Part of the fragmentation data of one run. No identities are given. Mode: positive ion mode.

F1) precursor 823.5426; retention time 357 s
moz=204.098; rel_int=6
moz=415.277; rel_int=13
moz=431.249; rel_int=43
moz=432.256; rel_int=30
moz=437.195; rel_int=12
moz=437.263; rel_int=69
moz=449.255; rel_int=45
moz=450.267; rel_int=19
moz=451.259; rel_int=7
moz=467.259; rel_int=18
moz=618.381; rel_int=12
moz=627.387; rel_int=11
moz=805.529; rel_int=5
moz=823.538; rel_int=100

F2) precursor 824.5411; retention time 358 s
moz=302.129; rel_int=6
moz=415.277; rel_int=15
moz=431.250; rel_int=30
moz=432.264; rel_int=6
moz=437.203; rel_int=18
moz=437.266; rel_int=100
moz=438.193; rel_int=6
moz=449.255; rel_int=32
moz=450.262; rel_int=18
moz=467.271; rel_int=20
moz=627.392; rel_int=22
moz=628.893; rel_int=6
moz=771.470; rel_int=6
moz=824.545; rel_int=45

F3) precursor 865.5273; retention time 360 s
moz=80.948; rel_int=23
moz=287.200; rel_int=8
moz=332.223; rel_int=10
moz=416.282; rel_int=13
moz=432.188; rel_int=9
moz=437.272; rel_int=19
moz=438.260; rel_int=8
moz=473.243; rel_int=100
moz=474.245; rel_int=23
moz=475.254; rel_int=25
moz=476.237; rel_int=9
moz=491.293; rel_int=12
moz=611.211; rel_int=8
moz=822.397; rel_int=10

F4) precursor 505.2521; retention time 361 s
moz=85.100; rel_int=11
moz=141.091; rel_int=10
moz=160.919; rel_int=9
moz=201.158; rel_int=8
moz=226.953; rel_int=11
moz=235.950; rel_int=9
moz=321.244; rel_int=11
moz=358.279; rel_int=8
moz=395.222; rel_int=7
moz=411.183; rel_int=7
moz=413.370; rel_int=12
moz=431.243; rel_int=9
moz=437.266; rel_int=100
moz=438.268; rel_int=14

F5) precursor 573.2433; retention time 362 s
moz=131.086; rel_int=11
moz=158.966; rel_int=10
moz=168.941; rel_int=12
moz=171.214; rel_int=11
moz=248.934; rel_int=11
moz=376.092; rel_int=12
moz=413.269; rel_int=12
moz=437.260; rel_int=100
moz=437.343; rel_int=11
moz=437.981; rel_int=15
moz=438.260; rel_int=22
moz=450.275; rel_int=12
moz=455.273; rel_int=15
moz=480.807; rel_int=13

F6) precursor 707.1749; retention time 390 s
moz=151.110; rel_int=5
moz=158.962; rel_int=10
moz=162.075; rel_int=5
moz=174.949; rel_int=5
moz=184.074; rel_int=100
moz=186.073; rel_int=5
moz=200.951; rel_int=10
moz=227.964; rel_int=6
moz=275.125; rel_int=5
moz=299.927; rel_int=5
moz=312.831; rel_int=5
moz=534.960; rel_int=7
moz=565.560; rel_int=6
moz=707.171; rel_int=17

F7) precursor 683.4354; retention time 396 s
moz=94.066; rel_int=12
moz=116.059; rel_int=14
moz=140.075; rel_int=10
moz=159.997; rel_int=9
moz=242.840; rel_int=9
moz=264.268; rel_int=15
moz=285.007; rel_int=8
moz=346.234; rel_int=8
moz=346.795; rel_int=11
moz=355.073; rel_int=9
moz=458.324; rel_int=10
moz=530.811; rel_int=8
moz=598.862; rel_int=10
moz=683.432; rel_int=100

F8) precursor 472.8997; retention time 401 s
moz=149.055; rel_int=19
moz=158.962; rel_int=16
moz=200.951; rel_int=100
moz=271.173; rel_int=17
moz=312.324; rel_int=16
moz=331.306; rel_int=15
moz=332.188; rel_int=18
moz=333.309; rel_int=21
moz=338.340; rel_int=17
moz=347.143; rel_int=17
moz=361.210; rel_int=18
moz=409.299; rel_int=17
moz=416.357; rel_int=25
moz=471.305; rel_int=32

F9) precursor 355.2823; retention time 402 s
moz=77.006; rel_int=16
moz=80.947; rel_int=16
moz=87.027; rel_int=8
moz=90.978; rel_int=17
moz=107.085; rel_int=8
moz=109.101; rel_int=16
moz=123.047; rel_int=9
moz=133.100; rel_int=10
moz=177.045; rel_int=9
moz=189.170; rel_int=11
moz=213.126; rel_int=9
moz=282.246; rel_int=10
moz=297.256; rel_int=9
moz=355.278; rel_int=100

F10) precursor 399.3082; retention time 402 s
moz=85.101; rel_int=8
moz=94.077; rel_int=8
moz=97.098; rel_int=6
moz=158.996; rel_int=4
moz=184.074; rel_int=18
moz=184.885; rel_int=7
moz=198.024; rel_int=7
moz=264.267; rel_int=21
moz=266.281; rel_int=7
moz=311.289; rel_int=8
moz=314.127; rel_int=6
moz=397.300; rel_int=5
moz=399.308; rel_int=100

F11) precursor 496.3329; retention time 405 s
moz=83.062; rel_int=23
moz=90.976; rel_int=100
moz=95.087; rel_int=9
moz=158.964; rel_int=53
moz=223.092; rel_int=9
moz=226.011; rel_int=7
moz=226.948; rel_int=19
moz=228.164; rel_int=9
moz=315.042; rel_int=8
moz=375.214; rel_int=10
moz=405.175; rel_int=7
moz=468.209; rel_int=8
moz=493.255; rel_int=8
moz=496.331; rel_int=39

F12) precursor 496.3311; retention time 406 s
moz=83.063; rel_int=7
moz=84.064; rel_int=9
moz=90.977; rel_int=35
moz=158.966; rel_int=87
moz=184.886; rel_int=12
moz=185.888; rel_int=7
moz=212.231; rel_int=8
moz=226.881; rel_int=10
moz=226.952; rel_int=100
moz=227.948; rel_int=9
moz=265.143; rel_int=11
moz=294.865; rel_int=9
moz=310.060; rel_int=7
moz=496.331; rel_int=31

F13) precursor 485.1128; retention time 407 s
moz=143.070; rel_int=32
moz=145.099; rel_int=36
moz=184.894; rel_int=43
moz=208.029; rel_int=32
moz=226.145; rel_int=28
moz=307.095; rel_int=36
moz=311.295; rel_int=33
moz=380.417; rel_int=39
moz=425.266; rel_int=30
moz=437.259; rel_int=93
moz=438.269; rel_int=48
moz=441.269; rel_int=33
moz=447.306; rel_int=49
moz=485.109; rel_int=100

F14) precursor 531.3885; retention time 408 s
moz=90.973; rel_int=9
moz=133.983; rel_int=8
moz=158.964; rel_int=13
moz=200.954; rel_int=15
moz=226.880; rel_int=8
moz=226.954; rel_int=11
moz=258.992; rel_int=7
moz=283.265; rel_int=24
moz=311.310; rel_int=6
moz=346.803; rel_int=8
moz=348.777; rel_int=6
moz=421.326; rel_int=7
moz=463.330; rel_int=7
moz=531.381; rel_int=100

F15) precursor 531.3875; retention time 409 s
moz=200.951; rel_int=22
moz=201.964; rel_int=7
moz=226.937; rel_int=6
moz=242.799; rel_int=6
moz=264.263; rel_int=5
moz=283.269; rel_int=13
moz=286.843; rel_int=7
moz=354.839; rel_int=6
moz=384.253; rel_int=5
moz=465.256; rel_int=5
moz=528.612; rel_int=6
moz=529.316; rel_int=14
moz=529.383; rel_int=7
moz=531.387; rel_int=100

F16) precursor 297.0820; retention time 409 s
moz=90.977; rel_int=100
moz=91.058; rel_int=10
moz=107.093; rel_int=13
moz=110.089; rel_int=8
moz=127.094; rel_int=10
moz=136.015; rel_int=8
moz=158.961; rel_int=7
moz=184.889; rel_int=37
moz=226.950; rel_int=8
moz=252.172; rel_int=8
moz=267.927; rel_int=8
moz=279.164; rel_int=7
moz=281.154; rel_int=8
moz=283.036; rel_int=28

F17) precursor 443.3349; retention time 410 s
moz=82.945; rel_int=4
moz=83.087; rel_int=8
moz=97.101; rel_int=10
moz=128.953; rel_int=8
moz=162.962; rel_int=6
moz=174.951; rel_int=5
moz=184.884; rel_int=4
moz=185.891; rel_int=7
moz=295.110; rel_int=4
moz=311.297; rel_int=4
moz=361.027; rel_int=6
moz=377.233; rel_int=5
moz=441.319; rel_int=4
moz=443.334; rel_int=100

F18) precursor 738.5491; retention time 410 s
moz=99.968; rel_int=5
moz=184.074; rel_int=42
moz=185.075; rel_int=11
moz=200.949; rel_int=13
moz=226.957; rel_int=7
moz=236.102; rel_int=6
moz=263.170; rel_int=5
moz=329.085; rel_int=5
moz=332.913; rel_int=8
moz=575.679; rel_int=5
moz=695.518; rel_int=5
moz=696.069; rel_int=5
moz=736.496; rel_int=6
moz=738.549; rel_int=100

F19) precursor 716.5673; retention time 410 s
moz=174.954; rel_int=20
moz=184.073; rel_int=43
moz=200.951; rel_int=9
moz=252.267; rel_int=23
moz=264.269; rel_int=100
moz=265.272; rel_int=20
moz=282.277; rel_int=14
moz=310.927; rel_int=17
moz=378.920; rel_int=10
moz=518.491; rel_int=14
moz=519.510; rel_int=13
moz=521.505; rel_int=9
moz=577.521; rel_int=23
moz=713.445; rel_int=9

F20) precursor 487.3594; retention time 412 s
moz=80.946; rel_int=10
moz=83.063; rel_int=13
moz=88.074; rel_int=7
moz=90.976; rel_int=9
moz=184.896; rel_int=9
moz=203.083; rel_int=9
moz=209.073; rel_int=7
moz=229.240; rel_int=8
moz=257.267; rel_int=6
moz=351.236; rel_int=8
moz=484.462; rel_int=8
moz=485.111; rel_int=17
moz=485.381; rel_int=7
moz=487.362; rel_int=100

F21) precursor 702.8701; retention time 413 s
moz=90.977; rel_int=10
moz=102.068; rel_int=8
moz=158.962; rel_int=16
moz=175.034; rel_int=6
moz=176.087; rel_int=6
moz=184.073; rel_int=93
moz=200.951; rel_int=7
moz=226.950; rel_int=100
moz=227.955; rel_int=8
moz=294.933; rel_int=6
moz=319.220; rel_int=6
moz=362.929; rel_int=13
moz=430.834; rel_int=7
moz=430.922; rel_int=6

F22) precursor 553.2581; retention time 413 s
moz=90.977; rel_int=11
moz=123.116; rel_int=8
moz=184.882; rel_int=6
moz=232.055; rel_int=8
moz=237.161; rel_int=6
moz=264.270; rel_int=22
moz=265.267; rel_int=6
moz=298.348; rel_int=11
moz=419.189; rel_int=14
moz=437.282; rel_int=12
moz=550.624; rel_int=66
moz=551.357; rel_int=7
moz=551.635; rel_int=47
moz=553.256; rel_int=100

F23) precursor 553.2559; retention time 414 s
moz=80.947; rel_int=6
moz=90.975; rel_int=4
moz=158.963; rel_int=6
moz=164.028; rel_int=4
moz=216.923; rel_int=3
moz=250.260; rel_int=3
moz=253.265; rel_int=3
moz=264.266; rel_int=7
moz=418.312; rel_int=4
moz=437.272; rel_int=5
moz=550.633; rel_int=44
moz=551.346; rel_int=5
moz=551.631; rel_int=23
moz=553.254; rel_int=100

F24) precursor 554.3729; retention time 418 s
moz=216.945; rel_int=12
moz=226.952; rel_int=38
moz=238.924; rel_int=11
moz=252.269; rel_int=44
moz=252.881; rel_int=13
moz=264.270; rel_int=100
moz=265.269; rel_int=25
moz=266.941; rel_int=12
moz=282.281; rel_int=12
moz=283.269; rel_int=20
moz=285.938; rel_int=12
moz=391.055; rel_int=11
moz=551.634; rel_int=88
moz=554.373; rel_int=46

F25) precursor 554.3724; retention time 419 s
moz=216.920; rel_int=16
moz=226.948; rel_int=20
moz=247.244; rel_int=10
moz=252.268; rel_int=16
moz=264.269; rel_int=51
moz=265.270; rel_int=18
moz=282.276; rel_int=11
moz=283.138; rel_int=11
moz=283.276; rel_int=12
moz=311.305; rel_int=16
moz=518.502; rel_int=11
moz=551.633; rel_int=100
moz=552.638; rel_int=26
moz=554.368; rel_int=77

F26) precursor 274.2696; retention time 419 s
moz=88.074; rel_int=20
moz=93.071; rel_int=15
moz=95.092; rel_int=20
moz=102.091; rel_int=14
moz=106.085; rel_int=17
moz=122.046; rel_int=14
moz=148.070; rel_int=22
moz=184.885; rel_int=13
moz=186.225; rel_int=27
moz=187.100; rel_int=14
moz=213.232; rel_int=19
moz=214.103; rel_int=17
moz=230.249; rel_int=25
moz=256.264; rel_int=100

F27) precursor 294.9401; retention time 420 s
moz=82.067; rel_int=7
moz=90.977; rel_int=100
moz=133.088; rel_int=5
moz=158.965; rel_int=14
moz=188.092; rel_int=5
moz=226.952; rel_int=6
moz=237.105; rel_int=5
moz=249.110; rel_int=7
moz=253.129; rel_int=5
moz=254.134; rel_int=5
moz=254.290; rel_int=14
moz=265.022; rel_int=6
moz=279.122; rel_int=9
moz=292.200; rel_int=5

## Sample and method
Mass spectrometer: maXis
Study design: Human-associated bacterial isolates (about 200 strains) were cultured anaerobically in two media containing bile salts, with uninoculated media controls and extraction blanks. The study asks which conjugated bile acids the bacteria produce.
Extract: methanol
Strain: Gardnerella vaginalis JCP8066
Time: 72 h anaerobic incubation
Medium: fecal culture medium with bile salts
Run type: medium control
Method: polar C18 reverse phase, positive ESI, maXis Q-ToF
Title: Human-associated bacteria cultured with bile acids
